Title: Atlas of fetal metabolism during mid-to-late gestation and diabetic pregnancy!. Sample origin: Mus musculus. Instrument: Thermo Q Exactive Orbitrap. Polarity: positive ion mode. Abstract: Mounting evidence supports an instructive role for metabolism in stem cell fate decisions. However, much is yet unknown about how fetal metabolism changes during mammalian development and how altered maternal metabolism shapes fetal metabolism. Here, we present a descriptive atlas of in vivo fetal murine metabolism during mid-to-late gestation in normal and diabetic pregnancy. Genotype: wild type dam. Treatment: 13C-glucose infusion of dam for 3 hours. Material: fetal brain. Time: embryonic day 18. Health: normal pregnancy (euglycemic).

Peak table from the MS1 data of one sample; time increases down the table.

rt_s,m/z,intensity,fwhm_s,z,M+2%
225,225.1345,1.2e4,29,-,-
225,293.2580,1.1e4,16,-,-
228,220.1522,1.3e5,49,-,-
228,220.0855,9.3e4,13,-,-
228,215.1390,8.9e4,25,-,-
228,115.0868,7.3e4,22,-,-
228,401.1015,4.3e4,38,-,-
228,136.0214,3.9e4,19,-,-
228,146.1174,3.7e4,45,-,-
228,258.1698,2.3e4,16,-,-
228,332.1848,2.2e4,116,-,-
228,334.1966,2.0e4,13,-,-
228,236.1125,1.7e4,74,-,-
228,271.0925,1.5e4,25,-,-
228,240.0840,1.5e4,35,-,-
228,278.1164,1.4e4,32,-,-
228,173.0920,1.3e4,110,-,-
228,394.0454,1.2e4,58,-,-
228,174.1276,1.1e4,87,-,-
228,318.1541,1.1e4,29,-,-
228,213.1124,9.1e3,29,-,-
231,333.1762,1.8e5,22,1,-
231,192.0864,6.5e4,41,1,-
231,190.0143,6.3e4,35,-,-
231,185.0591,5.5e4,35,-,-
231,133.0689,4.9e4,51,-,-
231,126.0220,4.3e4,32,-,-
231,176.0916,4.0e4,119,-,-
231,114.0792,3.9e4,16,-,-
231,114.0623,3.8e4,28,-,-
231,253.0928,3.6e4,38,-,-
231,325.1430,1.2e4,68,-,-
235,325.1533,7.6e4,28,-,-
235,171.0762,7.0e4,41,-,-
235,246.1445,4.5e4,48,-,-
235,211.9962,4.4e4,38,-,-
235,227.1246,4.0e4,22,-,-
235,149.0807,3.7e4,35,-,-
235,136.0481,3.1e4,28,-,-
235,489.1696,2.4e4,16,-,-
235,339.1404,2.4e4,22,-,-
235,128.0707,2.3e4,96,-,-
235,279.1313,2.1e4,29,-,-
235,141.0213,2.1e4,29,-,-
235,166.0167,1.5e4,25,-,-
235,113.0599,1.4e4,38,-,-
235,151.0865,1.3e4,110,-,-
235,352.1973,1.3e4,19,-,-
238,220.1553,6.4e4,41,-,-
238,115.0634,5.9e4,35,-,-
238,205.1184,3.9e4,38,-,-
238,134.0721,3.5e4,25,-,-
238,423.0831,3.2e4,38,-,-
238,237.1958,2.7e4,291,-,-
238,410.1735,2.6e4,19,-,-
238,215.1026,1.7e4,119,-,-
238,234.9821,1.7e4,89,-,-
238,445.1916,1.5e4,13,-,-
238,159.0763,1.2e4,104,-,-
241,166.0627,2.0e5,22,1,18
241,166.1106,1.6e5,28,1,-
241,200.2371,1.4e5,35,1,-
241,166.0274,1.2e5,22,1,-
241,166.0920,1.0e5,28,-,-
241,148.1331,8.4e4,19,-,-
241,218.1022,8.1e4,44,-,-
241,114.0982,5.6e4,16,-,-
241,333.1107,4.7e4,22,-,-
241,355.0924,4.5e4,22,-,-
241,246.1335,3.8e4,67,-,-
241,114.0806,3.7e4,19,-,-
241,170.0922,3.6e4,32,-,-
241,294.1541,3.3e4,35,-,-
241,138.0548,3.1e4,48,-,-
241,114.0698,3.0e4,32,-,-
241,437.1688,2.8e4,28,-,-
241,212.0756,2.7e4,54,-,-
241,169.1334,2.0e4,167,-,-
241,152.0566,1.7e4,22,-,-
241,451.1559,1.6e4,16,-,-
241,243.1370,1.3e4,19,-,-
241,231.1701,1.3e4,19,-,-
244,331.1644,1.9e5,22,1,-
244,114.0553,1.5e5,41,1,-
244,212.0618,1.3e5,44,-,-
244,212.1779,1.3e5,28,-,-
244,404.2172,1.2e5,28,1,9
244,167.0834,1.1e5,22,-,-
244,212.0842,1.1e5,142,-,-
244,188.0680,1.0e5,25,-,-
244,181.0526,9.3e4,32,-,-
244,103.0546,8.0e4,22,-,-
244,149.0597,7.2e4,22,-,-
244,213.0943,7.0e4,67,-,-
244,210.0501,6.8e4,32,-,-
244,215.0941,5.6e4,152,-,-
244,283.1395,5.2e4,38,-,-
244,118.0653,4.8e4,22,-,-
244,114.0349,4.6e4,35,-,-
244,382.1997,4.5e4,54,-,-
